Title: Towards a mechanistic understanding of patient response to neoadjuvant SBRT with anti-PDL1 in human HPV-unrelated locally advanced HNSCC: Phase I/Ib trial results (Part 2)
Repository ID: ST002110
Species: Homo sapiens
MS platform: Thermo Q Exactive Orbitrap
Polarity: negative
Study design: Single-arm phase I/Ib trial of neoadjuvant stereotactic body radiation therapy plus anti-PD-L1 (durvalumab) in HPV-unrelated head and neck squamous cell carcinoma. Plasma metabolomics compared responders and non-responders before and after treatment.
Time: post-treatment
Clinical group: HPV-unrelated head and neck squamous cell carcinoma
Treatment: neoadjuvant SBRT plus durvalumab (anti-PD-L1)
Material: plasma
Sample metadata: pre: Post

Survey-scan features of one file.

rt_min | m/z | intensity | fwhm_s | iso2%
0.81 | 190.954 | 7.4e5 | 4 | -
0.81 | 152.977 | 5.3e5 | 3 | -
0.81 | 256.927 | 2.2e5 | 4 | -
0.84 | 162.959 | 5.5e5 | 5 | -
0.84 | 228.931 | 3.2e5 | 4 | -
0.84 | 188.939 | 2.2e5 | 5 | -
0.87 | 100.998 | 3.0e5 | 8 | -
0.88 | 180.066 | 3.1e5 | 2 | -
0.89 | 130.086 | 2.7e6 | 2 | -
0.89 | 134.893 | 5.1e5 | 9 | -
0.94 | 696.745 | 4.0e5 | 5 | 2
0.94 | 634.744 | 3.2e5 | 9 | -
0.94 | 94.979 | 2.6e5 | 13 | -
1.03 | 440.860 | 2.5e6 | 4 | 1
1.03 | 568.772 | 2.4e6 | 4 | 1
1.03 | 526.762 | 6.5e5 | 4 | -
1.03 | 398.849 | 6.4e5 | 3 | -
1.03 | 680.750 | 6.0e5 | 4 | 2
1.03 | 312.948 | 3.2e5 | 3 | -
1.03 | 458.871 | 2.7e5 | 4 | -
1.04 | 126.904 | 3.3e7 | 4 | -
1.04 | 380.714 | 6.1e5 | 3 | -
1.04 | 161.986 | 3.2e5 | 4 | 5
1.06 | 172.993 | 3.5e5 | 11 | 27
1.06 | 158.977 | 2.9e5 | 12 | -
1.06 | 187.009 | 2.3e5 | 11 | -
1.13 | 146.960 | 5.7e5 | 16 | -
1.13 | 160.976 | 2.6e5 | 17 | -
1.23 | 129.054 | 5.0e5 | 16 | -
1.29 | 203.092 | 2.5e6 | 13 | 1
1.33 | 164.071 | 5.8e5 | 16 | -
1.50 | 134.893 | 5.6e5 | 35 | -
1.70 | 174.955 | 1.8e6 | 11 | 1
1.70 | 115.050 | 4.6e5 | 39 | -
1.70 | 68.013 | 4.2e5 | 53 | -
1.70 | 113.034 | 3.7e5 | 31 | -
1.70 | 98.023 | 3.6e5 | 43 | -
1.70 | 75.007 | 2.6e5 | 54 | -
1.70 | 92.024 | 2.5e5 | 45 | -
1.70 | 74.023 | 2.3e5 | 44 | -
1.70 | 85.003 | 2.3e5 | 43 | -
1.73 | 295.028 | 2.8e6 | 2 | -
1.73 | 121.028 | 1.1e6 | 2 | -
1.73 | 263.104 | 4.7e5 | 2 | -
1.73 | 331.140 | 9.2e6 | 1 | 2
1.73 | 203.082 | 4.5e6 | 1 | -
1.73 | 170.118 | 2.4e6 | 1 | -
1.73 | 83.024 | 2.2e6 | 45 | -
1.73 | 172.990 | 1.4e6 | 1 | -
1.73 | 165.065 | 9.0e5 | 1 | -
1.73 | 109.039 | 5.3e5 | 7 | -
1.73 | 353.121 | 3.2e5 | 1 | -
1.73 | 82.028 | 3.1e5 | 25 | -
1.73 | 217.107 | 2.5e5 | 1 | -
1.74 | 231.123 | 2.6e8 | 4 | 1
1.74 | 463.255 | 4.4e6 | 1 | 5
1.74 | 179.081 | 2.8e6 | 1 | -
1.74 | 212.002 | 2.8e6 | 1 | -
1.74 | 83.049 | 2.2e6 | 2 | -
1.74 | 299.111 | 1.9e6 | 4 | -
1.74 | 261.134 | 1.7e6 | 1 | -
1.74 | 224.061 | 1.4e6 | 1 | -
1.74 | 116.927 | 1.4e6 | 18 | -
1.74 | 391.103 | 1.3e6 | 2 | -
1.74 | 485.236 | 1.2e6 | 1 | -
1.74 | 103.013 | 1.2e6 | 32 | -
1.74 | 312.823 | 9.8e5 | 25 | -
1.74 | 215.128 | 9.1e5 | 1 | -
1.74 | 541.265 | 7.7e5 | 1 | -
1.74 | 539.249 | 6.8e5 | 1 | -
1.74 | 381.153 | 5.7e5 | 1 | -
1.74 | 188.951 | 5.3e5 | 1 | -
1.74 | 238.077 | 4.7e5 | 1 | -
1.74 | 309.101 | 4.3e5 | 2 | -
1.74 | 127.039 | 4.0e5 | 4 | -
1.74 | 91.029 | 3.5e5 | 11 | -
1.74 | 257.139 | 3.5e5 | 1 | -
1.74 | 86.023 | 3.5e5 | 47 | -
1.74 | 190.948 | 3.4e5 | 1 | -
1.74 | 97.039 | 3.1e5 | 27 | -
1.74 | 262.620 | 3.0e5 | 1 | -
1.74 | 243.123 | 2.8e5 | 2 | -
1.74 | 397.150 | 2.7e5 | 1 | -
1.74 | 313.127 | 2.6e5 | 4 | -
1.74 | 269.150 | 2.5e5 | 1 | -
1.74 | 213.113 | 2.4e5 | 2 | -
1.74 | 124.050 | 2.3e5 | 12 | -
1.74 | 229.107 | 2.3e5 | 2 | -
1.74 | 303.145 | 2.3e5 | 2 | -
1.74 | 527.250 | 2.3e5 | 1 | -
1.74 | 145.049 | 2.2e5 | 1 | -
1.74 | 359.171 | 1.9e7 | 1 | 3
1.74 | 393.119 | 1.2e6 | 2 | -
1.74 | 254.623 | 8.9e5 | 1 | -
1.74 | 203.001 | 7.6e5 | 2 | -
1.74 | 150.055 | 7.6e5 | 2 | -
1.74 | 173.117 | 5.6e5 | 1 | -
1.74 | 412.210 | 5.4e5 | 1 | -
1.74 | 263.628 | 4.5e5 | 2 | -
1.74 | 256.155 | 4.2e5 | 2 | -
1.74 | 178.066 | 3.4e5 | 1 | -
1.74 | 214.144 | 3.0e5 | 1 | -
1.74 | 449.109 | 2.3e5 | 1 | -
1.74 | 311.666 | 2.3e5 | 1 | -
1.74 | 227.129 | 2.3e5 | 2 | -
1.74 | 433.114 | 2.2e5 | 1 | -
1.75 | 187.006 | 4.7e7 | 1 | 4
1.75 | 107.048 | 3.9e5 | 1 | -
1.75 | 270.171 | 3.3e5 | 2 | -
1.75 | 188.006 | 3.0e5 | 1 | -
1.75 | 279.614 | 2.2e5 | 2 | -
1.75 | 106.040 | 2.1e6 | 3 | -
1.75 | 171.102 | 1.1e6 | 3 | -
1.75 | 168.988 | 9.5e5 | 2 | -
1.75 | 203.128 | 7.2e5 | 2 | -
1.75 | 157.086 | 5.8e5 | 2 | -
1.75 | 289.165 | 4.6e5 | 2 | -
1.75 | 212.979 | 3.4e5 | 2 | -
1.75 | 185.074 | 2.8e5 | 2 | -
1.75 | 280.622 | 2.3e5 | 1 | -
1.76 | 255.631 | 7.4e5 | 1 | -
1.76 | 175.024 | 2.5e5 | 2 | -
1.77 | 405.119 | 5.3e6 | 2 | 3
1.77 | 201.022 | 1.9e6 | 1 | -
1.77 | 115.075 | 7.4e5 | 2 | -
1.77 | 567.317 | 2.6e5 | 2 | -
1.78 | 83.049 | 1.8e6 | 1 | -
1.78 | 81.033 | 4.6e5 | 3 | -
1.78 | 71.048 | 3.4e5 | 1 | -
1.78 | 486.240 | 2.4e5 | 2 | -
1.78 | 627.375 | 2.2e5 | 2 | -
1.78 | 471.208 | 1.3e6 | 2 | 6
1.78 | 353.033 | 1.2e6 | 1 | 5
1.78 | 267.100 | 8.6e5 | 2 | 35
1.78 | 361.082 | 8.5e5 | 1 | -
1.78 | 206.942 | 3.3e5 | 18 | -
1.78 | 547.207 | 3.3e5 | 1 | -
1.78 | 375.097 | 3.2e5 | 2 | -
1.78 | 289.082 | 3.1e5 | 4 | -
1.78 | 733.333 | 2.5e5 | 2 | -
1.79 | 188.971 | 1.6e6 | 4 | -
1.79 | 202.987 | 1.3e6 | 3 | -
1.79 | 217.002 | 8.1e5 | 3 | -
1.79 | 243.123 | 5.1e5 | 2 | -
1.79 | 159.102 | 4.2e5 | 3 | -
1.79 | 483.061 | 4.2e5 | 1 | -
1.79 | 221.081 | 4.1e5 | 2 | -
1.79 | 485.058 | 2.9e5 | 1 | -
1.79 | 174.955 | 1.8e6 | 4 | -
1.79 | 493.244 | 1.4e6 | 1 | -
1.79 | 214.144 | 2.6e5 | 2 | -
1.80 | 481.046 | 6.8e5 | 2 | 60
1.80 | 185.117 | 4.9e5 | 2 | -
1.81 | 367.158 | 1.7e6 | 1 | 4
1.81 | 127.000 | 2.3e5 | 7 | -
1.81 | 239.077 | 5.5e6 | 5 | 6
1.81 | 285.083 | 3.7e6 | 5 | 6
1.81 | 299.099 | 1.5e6 | 6 | 7
1.81 | 496.093 | 8.5e5 | 1 | 59
1.81 | 275.054 | 7.8e5 | 5 | 37
1.81 | 299.044 | 5.1e5 | 4 | -
1.81 | 240.077 | 4.0e5 | 5 | -
1.81 | 215.071 | 3.2e5 | 1 | -
1.81 | 343.212 | 3.1e5 | 3 | -
1.81 | 397.205 | 3.1e5 | 1 | -
1.81 | 482.077 | 2.2e5 | 2 | 67
1.82 | 359.171 | 1.8e7 | 2 | 3
1.82 | 179.081 | 1.5e6 | 2 | -
1.82 | 381.153 | 4.7e5 | 2 | -
1.82 | 369.174 | 4.2e5 | 2 | 5
1.82 | 241.086 | 1.3e7 | 2 | 1
1.82 | 245.139 | 8.9e5 | 2 | -
1.82 | 167.085 | 2.5e5 | 2 | -
1.84 | 228.160 | 7.3e5 | 2 | -
1.85 | 389.182 | 4.2e6 | 2 | 3
1.85 | 173.117 | 6.0e5 | 3 | -
1.86 | 540.330 | 7.0e5 | 5 | 4
1.86 | 171.102 | 5.9e5 | 4 | -
1.86 | 229.144 | 3.9e5 | 4 | -
1.86 | 554.346 | 3.3e5 | 5 | 6
1.87 | 241.144 | 2.8e5 | 3 | -
1.88 | 144.044 | 9.7e5 | 2 | -
1.88 | 383.987 | 6.8e5 | 2 | 65
1.89 | 242.176 | 6.0e6 | 2 | 1
1.89 | 568.362 | 3.0e5 | 9 | -
1.90 | 221.121 | 2.0e6 | 9 | 3
1.90 | 207.105 | 7.1e5 | 9 | 4
1.90 | 273.134 | 4.9e5 | 2 | -
1.90 | 407.208 | 2.9e5 | 2 | -
1.91 | 417.213 | 7.4e6 | 2 | 4
1.91 | 453.189 | 2.2e5 | 2 | 33
1.92 | 277.184 | 7.5e5 | 2 | 4
1.92 | 273.171 | 1.0e6 | 2 | -
1.92 | 187.133 | 3.0e5 | 2 | -
1.93 | 265.148 | 2.3e6 | 2 | 4
1.93 | 545.260 | 7.1e5 | 2 | -
1.93 | 297.153 | 5.9e5 | 2 | -
1.93 | 201.113 | 2.7e5 | 2 | -
1.94 | 243.160 | 1.4e6 | 2 | -
1.94 | 291.200 | 3.6e5 | 2 | -
1.94 | 129.091 | 2.2e5 | 3 | -
1.95 | 311.169 | 1.4e6 | 2 | 4
1.96 | 329.233 | 1.0e6 | 2 | 3
1.97 | 170.072 | 4.8e7 | 2 | 1
1.97 | 185.096 | 2.1e7 | 1 | 1
1.97 | 169.065 | 1.4e7 | 2 | -
1.97 | 229.086 | 8.0e6 | 1 | 1
1.97 | 158.036 | 5.3e6 | 2 | -
1.97 | 724.420 | 1.7e6 | 2 | 11
1.97 | 554.346 | 1.6e6 | 3 | 7
1.97 | 459.181 | 1.1e6 | 1 | 6
1.97 | 173.060 | 6.8e5 | 2 | -
1.97 | 175.075 | 5.2e5 | 2 | -
1.97 | 134.893 | 4.6e5 | 7 | -
1.97 | 184.052 | 3.9e5 | 2 | -
1.97 | 202.063 | 3.2e5 | 2 | -
1.97 | 391.195 | 2.2e5 | 2 | -
1.97 | 445.244 | 1.7e6 | 2 | 5
1.97 | 540.330 | 1.4e6 | 4 | 5
1.97 | 325.184 | 1.4e6 | 2 | 4
1.97 | 165.091 | 2.6e5 | 3 | -
1.97 | 293.179 | 2.4e5 | 2 | -
1.98 | 573.291 | 5.2e5 | 2 | 7
2.00 | 339.200 | 4.2e5 | 2 | 4
2.01 | 293.176 | 3.7e5 | 2 | -
2.01 | 566.346 | 3.1e5 | 3 | -
2.13 | 157.122 | 7.2e5 | 2 | -
2.13 | 100.998 | 7.0e5 | 16 | -
2.17 | 103.016 | 3.7e5 | 7 | -
2.18 | 69.008 | 4.6e5 | 15 | -
2.18 | 107.011 | 4.2e5 | 17 | -
2.18 | 109.003 | 2.2e5 | 18 | -
2.19 | 94.003 | 4.6e5 | 17 | -
2.19 | 95.024 | 3.5e5 | 17 | -
2.20 | 98.011 | 3.4e5 | 17 | -
2.21 | 171.138 | 5.9e5 | 2 | -
2.23 | 186.041 | 4.5e5 | 17 | 8
2.23 | 172.025 | 4.0e5 | 17 | -
2.23 | 198.041 | 3.1e5 | 17 | -
2.23 | 200.057 | 2.4e5 | 17 | -
2.24 | 147.030 | 2.5e6 | 17 | -
2.24 | 122.035 | 1.5e6 | 18 | -
2.24 | 124.014 | 1.5e6 | 18 | -
2.24 | 108.019 | 1.4e6 | 17 | -
2.24 | 65.013 | 1.1e6 | 17 | -
2.24 | 99.019 | 9.7e5 | 18 | -
2.24 | 159.030 | 9.3e5 | 17 | -
2.24 | 134.035 | 9.3e5 | 17 | -
2.24 | 145.014 | 8.9e5 | 17 | 5
2.24 | 133.014 | 6.9e5 | 17 | -
2.24 | 132.019 | 6.1e5 | 17 | 7
2.24 | 97.003 | 4.4e5 | 17 | -
2.24 | 135.030 | 4.4e5 | 17 | -
2.24 | 123.030 | 4.2e5 | 17 | -
2.24 | 163.025 | 3.8e5 | 17 | -
2.24 | 107.024 | 3.8e5 | 17 | -
2.24 | 146.046 | 3.7e5 | 17 | -
2.24 | 121.027 | 3.3e5 | 17 | -
2.24 | 138.030 | 2.8e5 | 17 | -
2.24 | 136.014 | 2.6e5 | 17 | -
2.24 | 148.050 | 2.6e5 | 27 | -
2.24 | 121.014 | 2.4e5 | 18 | -
2.24 | 133.998 | 2.3e5 | 14 | -
2.24 | 160.025 | 2.2e5 | 17 | -
2.24 | 106.003 | 2.2e5 | 17 | -
2.24 | 150.030 | 2.2e5 | 18 | -
2.27 | 183.041 | 2.8e5 | 17 | -
2.27 | 166.015 | 2.6e5 | 17 | -
2.27 | 167.035 | 2.6e5 | 15 | -
2.27 | 233.154 | 2.5e5 | 1 | -
2.28 | 92.024 | 2.1e6 | 17 | -
2.28 | 66.008 | 6.1e5 | 18 | -
2.28 | 102.008 | 4.6e5 | 17 | -
2.28 | 80.000 | 4.3e5 | 17 | -
2.28 | 65.997 | 3.5e5 | 17 | -
2.28 | 131.035 | 3.4e6 | 20 | -
2.28 | 116.024 | 1.3e6 | 17 | -
2.28 | 141.019 | 1.3e6 | 17 | 3
2.28 | 117.019 | 1.2e6 | 17 | -
2.28 | 143.035 | 1.0e6 | 17 | -
2.28 | 170.046 | 9.1e5 | 17 | -
2.28 | 118.003 | 8.3e5 | 17 | -
2.28 | 155.035 | 7.0e5 | 17 | -
2.28 | 161.046 | 6.6e5 | 17 | -
2.28 | 174.041 | 6.5e5 | 17 | -
2.28 | 142.015 | 5.8e5 | 17 | -
2.28 | 182.046 | 5.5e5 | 17 | 7
2.28 | 158.046 | 5.4e5 | 17 | -
2.28 | 144.019 | 5.3e5 | 17 | -
2.28 | 103.016 | 4.6e5 | 4 | -
2.28 | 173.046 | 4.6e5 | 17 | 11
2.28 | 130.027 | 4.3e5 | 17 | -
2.28 | 146.035 | 4.3e5 | 17 | -
2.28 | 89.013 | 4.1e5 | 20 | -
2.28 | 184.062 | 4.1e5 | 20 | -
2.28 | 144.043 | 3.8e5 | 17 | -
2.28 | 119.024 | 3.4e5 | 17 | -
2.28 | 188.057 | 3.3e5 | 17 | -
2.28 | 171.030 | 3.3e5 | 17 | -
2.28 | 142.040 | 2.8e5 | 17 | -
2.28 | 196.062 | 2.8e5 | 15 | -
2.28 | 144.030 | 2.7e5 | 17 | -
2.28 | 128.012 | 2.6e5 | 17 | -
2.28 | 184.026 | 2.6e5 | 17 | -
2.28 | 158.035 | 2.5e5 | 17 | -
2.28 | 195.042 | 2.5e5 | 15 | -
2.28 | 169.051 | 2.5e5 | 17 | -
2.28 | 213.052 | 2.4e5 | 17 | -
2.28 | 132.030 | 2.2e5 | 17 | -
2.28 | 209.057 | 2.2e5 | 16 | -
2.28 | 157.014 | 2.2e5 | 17 | -
2.30 | 90.008 | 2.8e6 | 21 | -
2.30 | 120.019 | 2.0e6 | 17 | -
2.30 | 93.008 | 1.5e6 | 17 | -
2.30 | 156.030 | 7.0e5 | 17 | -
2.30 | 104.024 | 6.7e5 | 17 | -
2.30 | 168.030 | 4.7e5 | 17 | -
2.30 | 197.057 | 3.3e5 | 15 | -
2.30 | 132.038 | 2.3e5 | 17 | -
2.33 | 149.046 | 3.9e5 | 18 | -
2.33 | 110.035 | 2.6e5 | 23 | -
2.39 | 199.170 | 6.6e5 | 2 | -
2.43 | 225.185 | 5.0e5 | 2 | -
2.50 | 389.309 | 1.8e6 | 34 | 3
2.50 | 375.293 | 8.3e5 | 16 | 3
2.54 | 277.217 | 2.5e6 | 2 | 2
2.66 | 303.233 | 9.6e5 | 2 | -
2.67 | 227.201 | 1.7e6 | 2 | -
2.71 | 253.217 | 9.6e6 | 2 | 2
2.77 | 279.233 | 1.1e7 | 2 | 2
2.86 | 241.217 | 3.2e5 | 2 | -
2.90 | 267.233 | 2.4e5 | 2 | -
2.91 | 103.016 | 2.3e5 | 8 | -
2.99 | 103.016 | 2.8e5 | 5 | -
3.08 | 255.233 | 1.9e7 | 2 | 1
3.08 | 103.016 | 3.3e5 | 4 | -
3.09 | 511.473 | 4.2e5 | 2 | -
3.13 | 281.248 | 2.6e7 | 2 | 2
3.13 | 563.504 | 7.4e5 | 1 | 8
3.14 | 103.016 | 4.5e5 | 4 | -
3.19 | 307.264 | 2.6e5 | 2 | -
3.24 | 145.051 | 1.8e6 | 47 | -
3.24 | 124.050 | 4.5e5 | 48 | -
3.24 | 109.039 | 3.9e5 | 52 | -
3.24 | 136.050 | 2.7e5 | 49 | -
3.25 | 130.040 | 1.2e6 | 47 | -
3.25 | 132.055 | 8.6e5 | 48 | 7
3.25 | 120.055 | 7.5e5 | 48 | -
3.25 | 172.062 | 6.9e5 | 46 | -
3.25 | 171.067 | 4.8e5 | 48 | -
3.25 | 147.066 | 4.1e5 | 46 | -
3.25 | 186.078 | 3.7e5 | 46 | -
3.25 | 213.089 | 2.7e5 | 20 | -
3.25 | 198.078 | 2.6e5 | 46 | -
3.25 | 211.073 | 2.6e5 | 41 | -
3.26 | 90.008 | 3.2e6 | 41 | -
3.26 | 92.024 | 2.3e6 | 47 | -
3.26 | 93.008 | 1.6e6 | 38 | -
3.26 | 108.019 | 1.4e6 | 42 | -
3.26 | 99.019 | 8.3e5 | 47 | -
3.26 | 91.029 | 7.9e5 | 48 | -
3.26 | 102.008 | 4.8e5 | 38 | -
3.26 | 103.016 | 4.4e5 | 4 | -
3.26 | 100.998 | 4.0e5 | 15 | -
3.26 | 97.003 | 4.0e5 | 36 | -
3.26 | 94.003 | 3.9e5 | 37 | -
3.26 | 95.024 | 3.5e5 | 47 | -
3.26 | 121.027 | 3.1e5 | 37 | -
3.26 | 106.003 | 2.2e5 | 41 | -
3.26 | 121.014 | 2.2e5 | 38 | -
3.32 | 131.035 | 4.1e6 | 41 | -
3.32 | 147.030 | 2.3e6 | 41 | -
3.32 | 120.019 | 2.0e6 | 41 | -
3.32 | 141.019 | 1.4e6 | 42 | -
3.32 | 116.024 | 1.4e6 | 41 | 4
3.32 | 157.051 | 1.3e6 | 47 | -
3.32 | 117.019 | 1.2e6 | 41 | 25
3.32 | 124.014 | 1.2e6 | 42 | -
3.32 | 65.013 | 1.2e6 | 42 | -
3.32 | 143.035 | 1.2e6 | 40 | 9
3.32 | 170.046 | 1.1e6 | 40 | -
3.32 | 159.030 | 9.8e5 | 41 | -
3.32 | 134.035 | 9.3e5 | 47 | -
3.32 | 145.014 | 8.9e5 | 41 | 5
3.32 | 118.040 | 8.7e5 | 48 | -
3.32 | 155.035 | 8.5e5 | 41 | -
3.32 | 118.003 | 8.0e5 | 41 | -
3.32 | 156.030 | 7.7e5 | 41 | -
3.32 | 104.024 | 7.2e5 | 47 | 8
3.32 | 174.041 | 6.9e5 | 41 | -
3.32 | 133.014 | 6.7e5 | 41 | -
3.32 | 158.046 | 6.6e5 | 41 | -
3.32 | 182.046 | 6.5e5 | 41 | 8
3.32 | 161.046 | 6.0e5 | 47 | -
3.32 | 132.019 | 6.0e5 | 41 | -
3.32 | 66.008 | 5.9e5 | 47 | -
3.32 | 184.062 | 5.4e5 | 42 | -
3.32 | 144.019 | 4.9e5 | 41 | -
3.32 | 168.030 | 4.9e5 | 41 | -
3.32 | 89.013 | 4.9e5 | 38 | -
